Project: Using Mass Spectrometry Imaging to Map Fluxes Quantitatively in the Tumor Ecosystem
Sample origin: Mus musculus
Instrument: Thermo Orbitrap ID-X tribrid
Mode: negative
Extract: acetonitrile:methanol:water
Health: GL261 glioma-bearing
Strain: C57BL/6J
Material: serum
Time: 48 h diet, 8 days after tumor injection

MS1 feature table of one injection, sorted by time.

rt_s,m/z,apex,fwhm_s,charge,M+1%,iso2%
317,176.931,3.4e3,9,-,-,-
317,276.935,3.1e3,19,-,-,-
317,91.024,3.0e3,41,-,-,-
317,236.930,3.0e3,19,-,-,-
317,366.036,3.0e3,13,-,-,-
317,480.350,2.8e3,49,-,-,-
317,248.081,2.8e3,34,-,-,-
317,265.034,2.7e3,15,-,-,-
319,199.065,1.5e5,9,-,-,-
319,197.059,1.1e5,9,-,-,-
319,196.055,7.5e4,9,-,-,-
319,168.079,6.3e4,11,-,-,-
319,130.088,3.0e4,49,-,-,-
319,254.982,2.4e4,27,1,11,10
319,336.899,1.9e4,23,-,-,-
319,235.954,1.8e4,19,-,-,-
319,254.984,1.7e4,23,1,15,14
319,221.053,1.1e4,9,-,-,-
319,383.023,1.0e4,9,-,-,-
319,96.961,8.0e3,17,-,-,-
319,221.055,7.9e3,9,-,-,-
319,305.045,7.1e3,11,-,-,-
319,130.931,5.6e3,36,-,-,-
319,276.932,5.0e3,36,-,-,-
319,294.890,4.8e3,11,-,-,-
319,311.902,4.7e3,11,-,-,-
319,180.038,4.7e3,13,-,-,-
319,172.963,4.1e3,9,-,-,-
319,101.061,3.8e3,38,-,-,-
319,203.076,3.4e3,9,-,-,-
319,312.901,3.3e3,11,-,-,-
319,380.014,3.0e3,13,-,-,-
319,163.061,2.7e3,47,-,-,-
321,95.980,6.7e4,43,-,-,-
321,235.956,1.2e4,17,-,-,-
321,194.907,1.1e4,25,-,-,-
321,342.044,1.1e4,9,-,-,-
321,181.073,7.3e3,11,-,-,-
321,332.126,6.9e3,11,-,-,-
321,254.016,6.5e3,27,-,-,-
321,367.028,4.8e3,13,-,-,-
321,334.133,4.8e3,11,-,-,-
321,333.129,4.4e3,11,-,-,-
321,198.956,3.5e3,34,-,-,-
321,98.956,2.7e3,61,-,-,-
324,214.835,1.2e4,32,-,-,-
324,75.963,1.1e4,23,-,-,-
324,132.869,7.6e3,15,-,-,-
324,129.057,7.5e3,19,-,-,-
324,170.059,5.9e3,15,-,-,-
324,205.833,4.8e3,43,-,-,-
324,146.909,4.8e3,27,-,-,-
324,358.004,4.7e3,17,-,-,-
324,248.072,2.9e3,15,-,-,-
324,168.052,2.9e3,13,-,-,-
324,159.920,2.8e3,42,-,-,-
326,170.058,5.0e4,11,-,-,-
326,180.070,2.5e4,13,-,-,-
326,187.109,1.4e4,11,-,-,-
326,360.093,1.3e4,13,-,-,-
326,195.811,1.3e4,17,-,-,-
326,195.813,1.1e4,17,-,-,-
326,286.124,1.0e4,11,-,-,-
326,432.010,9.4e3,11,-,-,-
326,187.111,8.6e3,11,-,-,-
326,366.151,6.7e3,8,-,-,-
326,127.899,6.6e3,15,-,-,-
326,318.143,5.7e3,8,-,-,-
326,189.116,5.5e3,8,-,-,-
326,216.831,4.9e3,32,-,-,-
326,180.061,4.8e3,11,-,-,-
326,173.425,4.6e3,44,-,-,-
326,168.050,4.5e3,23,-,-,-
326,331.001,4.3e3,27,-,-,-
326,195.054,3.7e3,15,-,-,-
326,132.929,2.7e3,30,-,-,-
328,338.112,8.8e4,8,1,14,-
328,119.051,7.4e4,8,-,-,-
328,522.248,7.2e4,8,1,22,-
328,202.049,6.6e4,15,1,4,-
328,163.041,6.5e4,10,1,5,23
328,222.099,4.9e4,11,-,-,-
328,101.025,3.7e4,11,-,-,-
328,202.051,2.9e4,15,1,9,-
328,499.218,1.9e4,8,1,29,-
328,391.156,1.8e4,13,1,20,-
328,361.141,1.6e4,10,-,-,-
328,544.230,1.5e4,8,-,-,-
328,515.139,1.2e4,13,1,20,-
328,399.098,1.0e4,10,-,-,-
328,127.897,8.9e3,65,-,-,-
328,146.082,6.8e3,8,-,-,-
328,255.242,6.3e3,157,-,-,-
328,169.054,6.0e3,8,-,-,-
328,683.354,5.6e3,8,-,-,-
328,414.000,5.4e3,11,-,-,-
328,114.031,4.9e3,13,-,-,-
328,308.099,4.6e3,8,-,-,-
328,97.004,4.1e3,8,-,-,-
328,166.044,4.0e3,8,-,-,-
328,220.119,3.9e3,10,-,-,-
328,160.047,3.9e3,8,-,-,-
328,203.834,3.9e3,32,-,-,-
328,167.047,3.6e3,11,-,-,-
328,283.115,3.6e3,8,-,-,-
328,94.984,3.4e3,34,-,-,-
328,129.021,3.0e3,34,-,-,-
328,179.019,2.8e3,13,-,-,-
328,218.023,2.8e3,13,-,-,-
328,142.051,2.7e3,42,-,-,-
330,180.072,4.4e4,8,-,-,-
330,93.035,3.0e4,10,-,-,-
330,180.039,2.0e4,19,-,-,-
330,284.270,1.3e4,11,1,19,-
330,75.962,1.3e4,45,-,-,-
330,180.074,1.3e4,10,-,-,-
330,179.040,1.1e4,13,-,-,-
330,520.268,9.2e3,8,-,-,-
330,180.075,8.3e3,10,-,-,-
330,339.193,6.2e3,8,-,-,-
330,73.030,5.5e3,21,-,-,-
330,586.181,4.9e3,10,-,-,-
330,314.119,4.4e3,10,-,-,-
330,112.052,3.3e3,59,-,-,-
330,235.173,2.7e3,47,-,-,-
332,212.837,9.3e3,34,-,-,-
332,216.833,4.1e3,30,-,-,-
332,99.045,2.8e3,47,-,-,-
334,125.900,1.1e5,38,-,-,-
334,134.866,7.3e4,6,-,-,-
334,212.835,1.7e4,36,-,-,-
334,378.082,1.2e4,8,-,-,-
334,164.039,9.0e3,11,-,-,-
334,242.997,6.3e3,11,-,-,-
334,384.102,6.1e3,8,-,-,-
334,262.123,6.1e3,11,-,-,-
334,114.937,4.6e3,21,-,-,-
334,164.040,4.3e3,11,-,-,-
334,158.119,2.9e3,11,-,-,-
336,132.868,1.2e5,13,-,-,-
336,357.078,9.5e4,8,-,-,-
336,174.018,8.4e4,13,-,-,-
336,87.009,7.9e4,13,1,3,6
336,351.058,5.8e4,11,1,21,17
336,90.019,3.7e4,13,-,-,-
336,115.004,3.1e4,13,1,11,-
336,214.833,1.8e4,34,-,-,-
336,354.068,1.6e4,11,-,-,-
336,356.977,1.4e4,13,1,17,23
336,363.098,1.3e4,11,-,-,-
336,119.017,1.2e4,11,-,-,-
336,356.074,1.0e4,11,-,-,-
336,183.049,1.0e4,11,-,-,-
336,365.063,6.9e3,8,-,-,-
336,359.084,6.1e3,8,-,-,-
336,434.954,5.6e3,11,-,-,-
336,157.039,5.0e3,21,-,-,-
336,105.937,4.8e3,23,-,-,-
336,253.005,4.7e3,11,-,-,-
336,119.018,4.6e3,11,-,-,-
336,244.041,4.5e3,15,-,-,-
336,238.023,4.0e3,19,-,-,-
336,355.980,3.4e3,11,-,-,-
336,242.999,3.3e3,11,-,-,-
336,440.974,3.2e3,8,-,-,-
336,367.052,2.7e3,8,-,-,-
338,134.866,1.1e5,9,-,-,-
338,175.029,2.9e4,11,1,13,45
338,136.863,2.0e4,11,-,-,-
338,181.049,1.6e4,13,-,-,-
338,355.071,1.1e4,8,-,-,-
338,360.088,8.2e3,9,-,-,-
338,238.021,8.1e3,11,-,-,-
338,175.033,7.8e3,13,-,-,-
338,330.980,7.8e3,13,-,-,-
338,362.996,7.5e3,11,-,-,-
338,253.002,6.0e3,15,-,-,-
338,234.992,4.6e3,11,-,-,-
338,352.962,4.2e3,9,-,-,-
338,178.039,4.0e3,17,-,-,-
338,181.053,3.9e3,11,-,-,-
338,220.147,3.8e3,141,-,-,-
338,259.022,3.6e3,11,-,-,-
338,196.867,3.5e3,32,-,-,-
338,176.024,3.4e3,9,-,-,-
338,116.934,2.9e3,47,-,-,-
338,244.043,2.9e3,11,-,-,-
340,187.092,5.6e4,11,-,-,-
340,102.056,9.5e3,13,-,-,-
340,77.970,9.4e3,51,-,-,-
340,184.082,7.2e3,13,-,-,-
340,337.000,4.5e3,11,-,-,-
340,183.078,3.8e3,11,-,-,-
340,91.040,3.0e3,57,-,-,-
340,105.960,3.0e3,63,-,-,-
343,292.892,3.6e4,11,-,-,-
343,370.870,7.7e3,13,-,-,-
343,176.929,7.4e3,11,-,-,-
343,181.071,7.2e3,19,-,-,-
343,369.044,6.7e3,11,-,-,-
343,475.844,5.5e3,13,-,-,-
343,311.172,4.5e3,34,-,-,-
343,234.932,2.7e3,9,-,-,-
345,166.055,1.2e5,19,-,-,-
345,232.926,7.3e4,9,-,-,-
345,157.124,6.4e4,53,-,-,-
345,96.978,3.7e4,22,-,-,-
345,116.929,2.6e4,17,-,-,-
345,174.957,2.4e4,26,-,-,-
345,310.903,2.3e4,11,-,-,-
345,194.940,1.9e4,13,-,-,-
345,185.076,1.8e4,11,-,-,-
345,173.958,1.6e4,11,-,-,-
345,156.946,1.6e4,28,-,-,-
345,194.906,1.5e4,13,-,-,-
345,194.942,1.5e4,11,-,-,-
345,194.908,1.5e4,9,-,-,-
345,96.960,1.4e4,28,-,-,-
345,155.947,1.4e4,13,-,-,-
345,235.954,1.1e4,9,-,-,-
345,176.030,8.5e3,7,-,-,-
345,155.949,7.5e3,15,-,-,-
345,235.956,6.7e3,9,-,-,-
345,332.885,6.4e3,11,-,-,-
345,233.924,6.0e3,11,-,-,-
345,234.926,4.9e3,19,-,-,-
345,154.951,4.9e3,11,-,-,-
345,176.931,4.4e3,13,-,-,-
345,294.890,4.4e3,13,-,-,-
345,118.040,4.1e3,17,-,-,-
345,154.952,3.9e3,11,-,-,-
345,236.929,3.1e3,9,-,-,-
345,312.901,3.1e3,17,-,-,-
345,476.842,3.0e3,13,-,-,-
345,406.903,2.9e3,41,-,-,-
347,93.002,6.7e4,43,-,-,-
347,103.040,5.8e4,47,-,-,-
347,116.929,2.8e4,17,-,-,-
347,105.038,1.1e4,17,-,-,-
347,167.065,1.0e4,11,-,-,-
347,234.923,8.4e3,19,-,-,-
347,99.926,3.0e3,30,-,-,-
347,351.312,2.8e3,15,-,-,-
349,445.006,9.3e3,9,-,-,-
349,305.010,7.0e3,13,-,-,-
349,323.021,3.1e3,11,-,-,-
349,245.046,3.0e3,9,-,-,-
351,248.073,6.0e4,15,-,-,-
351,78.959,5.7e4,19,-,-,-
351,367.028,3.7e4,11,-,-,-
351,289.053,1.5e4,11,-,-,-
351,364.018,9.2e3,13,-,-,-
351,198.063,6.2e3,13,-,-,-
351,158.034,5.4e3,15,-,-,-
351,366.034,5.3e3,15,-,-,-
351,363.015,5.3e3,11,-,-,-
351,361.008,5.2e3,11,-,-,-
351,365.021,5.0e3,11,-,-,-
351,200.070,4.9e3,11,-,-,-
351,213.188,4.4e3,67,-,-,-
351,366.025,4.3e3,11,-,-,-
351,158.127,4.0e3,61,-,-,-
351,362.012,3.7e3,11,-,-,-
351,197.058,3.2e3,19,-,-,-
351,227.033,2.9e3,17,-,-,-
353,201.071,2.8e4,13,-,-,-
353,201.073,2.2e4,11,-,-,-
353,163.054,1.7e4,17,-,-,-
353,195.051,1.6e4,13,-,-,-
353,289.050,1.4e4,13,-,-,-
353,95.981,1.2e4,32,-,-,-
353,195.053,1.2e4,11,-,-,-
353,245.062,1.1e4,19,-,-,-
353,145.030,9.1e3,15,-,-,-
353,198.061,9.0e3,13,-,-,-
353,191.020,7.5e3,30,-,-,-
353,475.134,7.3e3,9,-,-,-
353,133.043,6.8e3,10,-,-,-
353,200.068,6.0e3,11,-,-,-
353,222.047,5.6e3,15,-,-,-
353,199.065,5.5e3,13,-,-,-
353,564.227,5.4e3,13,-,-,-
353,217.030,5.3e3,19,-,-,-
353,413.117,5.2e3,8,-,-,-
353,472.125,5.2e3,9,-,-,-
353,286.040,5.0e3,11,-,-,-
353,218.033,4.9e3,13,-,-,-
353,120.987,4.8e3,13,-,-,-
353,247.071,4.2e3,21,-,-,-
353,288.054,4.0e3,9,-,-,-
353,242.054,3.9e3,15,-,-,-
353,269.251,3.5e3,49,-,-,-
353,339.201,3.4e3,32,-,-,-
353,396.165,3.4e3,9,-,-,-
353,150.002,3.3e3,55,-,-,-
353,209.030,2.9e3,49,-,-,-
356,116.035,1.3e5,13,-,-,-
356,123.049,1.2e5,10,-,-,-
356,102.028,1.1e5,10,-,-,-
356,101.025,1.0e5,10,-,-,-
356,104.035,1.0e5,10,-,-,-
356,365.141,1.0e5,8,-,-,-
356,367.147,8.9e4,8,-,-,-
356,71.014,8.8e4,8,-,-,-
356,366.144,8.3e4,8,-,-,-
356,136.052,8.1e4,13,-,-,-
356,146.046,7.4e4,13,-,-,-
356,223.050,5.9e4,11,-,-,-
356,117.038,5.8e4,10,-,-,-
356,370.157,5.7e4,8,-,-,-
356,125.900,5.3e4,19,-,-,-
356,164.056,4.8e4,10,-,-,-
356,113.025,4.7e4,17,-,-,-
356,218.043,4.5e4,13,1,20,27
356,73.021,4.5e4,13,-,-,-
356,372.123,4.2e4,13,-,-,-
356,370.117,4.2e4,11,-,-,-
356,72.017,3.9e4,10,-,-,-
356,371.120,3.5e4,15,-,-,-
356,218.045,3.0e4,13,-,-,-
356,364.137,2.9e4,10,-,-,-
356,215.033,2.7e4,10,-,-,-
356,363.135,2.4e4,8,-,-,-
356,219.046,2.4e4,15,-,-,-
356,220.050,2.4e4,13,-,-,-
356,217.040,2.2e4,15,-,-,-
356,559.211,2.1e4,10,-,-,-
356,165.060,2.0e4,6,-,-,-
356,362.131,2.0e4,11,-,-,-
356,103.032,1.9e4,13,-,-,-
356,216.036,1.9e4,13,-,-,-
356,565.231,1.6e4,13,-,-,-
356,154.062,1.6e4,10,-,-,-
356,562.221,1.6e4,10,-,-,-
356,74.025,1.5e4,10,-,-,-
356,220.052,1.5e4,13,-,-,-
356,369.113,1.4e4,15,-,-,-
356,217.042,1.4e4,11,-,-,-
356,372.131,1.4e4,13,-,-,-
356,560.215,1.3e4,8,-,-,-
356,245.097,1.2e4,10,-,-,-
356,215.035,1.2e4,17,-,-,-
356,556.201,1.1e4,10,-,-,-
356,557.204,1.1e4,8,-,-,-
356,561.217,1.1e4,13,-,-,-
356,130.088,1.1e4,17,-,-,-
356,216.038,1.0e4,17,-,-,-
356,245.100,9.9e3,10,-,-,-
356,172.960,9.9e3,19,-,-,-
356,361.127,9.7e3,8,-,-,-
356,558.208,9.6e3,10,-,-,-
356,154.064,9.5e3,10,-,-,-
356,231.084,9.4e3,10,-,-,-
356,231.082,9.1e3,15,-,-,-
356,245.064,8.4e3,15,-,-,-
356,360.124,7.9e3,8,-,-,-
356,247.069,7.2e3,15,-,-,-
356,244.058,7.2e3,19,-,-,-
356,219.037,7.0e3,15,-,-,-
356,242.052,6.9e3,17,-,-,-
356,187.080,6.2e3,10,-,-,-
356,246.065,6.1e3,17,-,-,-
356,555.198,6.0e3,10,-,-,-
356,267.058,5.9e3,17,-,-,-
356,381.150,5.6e3,10,-,-,-
356,457.125,5.5e3,8,-,-,-
356,393.143,5.4e3,9,-,-,-
356,191.022,5.3e3,23,-,-,-
356,217.032,4.9e3,17,-,-,-
356,222.049,4.8e3,15,-,-,-
356,245.043,4.8e3,13,-,-,-
356,197.040,4.5e3,30,-,-,-
356,554.194,4.4e3,13,-,-,-
356,158.035,4.4e3,11,-,-,-
356,209.032,4.3e3,13,-,-,-
356,243.055,4.3e3,17,-,-,-
356,285.003,4.1e3,17,-,-,-
356,145.032,3.9e3,13,-,-,-
356,197.042,3.4e3,28,-,-,-
356,410.107,3.0e3,8,-,-,-
358,115.032,9.4e4,10,-,-,-
358,90.019,7.6e4,10,-,-,-
358,103.031,2.8e4,13,-,-,-
358,148.052,2.7e4,15,-,-,-
358,378.151,2.4e4,10,-,-,-
358,166.062,2.2e4,15,-,-,-
358,223.052,2.2e4,15,-,-,-
358,89.043,2.1e4,10,-,-,-
358,145.043,1.6e4,15,-,-,-
358,367.106,6.4e3,10,-,-,-
358,89.016,4.8e3,15,-,-,-
358,96.961,4.7e3,31,-,-,-
358,117.020,4.1e3,66,-,-,-
358,219.039,4.0e3,19,-,-,-
358,86.033,3.3e3,10,-,-,-
358,258.992,3.3e3,10,-,-,-
358,239.140,3.2e3,61,-,-,-
358,296.942,3.1e3,10,-,-,-
360,301.125,7.7e4,10,-,-,-
360,179.058,4.9e4,6,-,-,-
